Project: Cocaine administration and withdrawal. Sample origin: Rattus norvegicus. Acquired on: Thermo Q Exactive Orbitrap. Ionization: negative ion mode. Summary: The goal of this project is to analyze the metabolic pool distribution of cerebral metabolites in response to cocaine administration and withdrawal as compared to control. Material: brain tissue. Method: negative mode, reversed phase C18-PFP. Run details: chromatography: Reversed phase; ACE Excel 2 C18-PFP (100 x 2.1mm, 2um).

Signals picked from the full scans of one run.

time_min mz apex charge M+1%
5.80 967.1 8.9e3 - -
5.80 502.4 8.5e3 1 53
5.80 228.6 7.7e3 - -
5.80 733.7 7.6e3 - -
5.80 264.9 5.6e3 - -
5.81 459.4 3.6e4 1 36
5.81 628.4 2.5e4 - -
5.81 916.2 2.0e4 - -
5.81 820.4 1.8e4 - -
5.81 918.3 1.5e4 - -
5.81 886.5 1.5e4 - -
5.81 619.3 1.3e4 1 55
5.81 858.6 1.2e4 - -
5.81 871.5 1.1e4 - -
5.81 708.0 1.1e4 - -
5.81 934.8 1.1e4 - -
5.81 906.7 9.3e3 - -
5.81 778.5 9.1e3 - -
5.81 854.6 8.9e3 - -
5.81 750.4 8.7e3 - -
5.81 839.7 8.6e3 - -
5.81 982.1 7.6e3 - -
5.81 803.8 7.6e3 - -
5.81 600.2 7.4e3 - -
5.81 933.5 6.8e3 - -
5.81 898.3 1.6e4 1 76
5.81 929.5 1.3e4 - -
5.81 998.0 1.2e4 - -
5.81 892.2 1.0e4 - -
5.81 976.0 9.7e3 - -
5.81 722.2 8.7e3 - -
5.81 948.8 8.1e3 - -
5.81 795.1 7.5e3 - -
5.81 953.5 6.6e3 - -
5.81 783.0 5.9e3 - -
5.82 731.6 2.2e4 - -
5.82 851.4 1.6e4 - -
5.82 685.6 1.4e4 - -
5.82 884.5 1.3e4 - -
5.82 700.7 1.3e4 - -
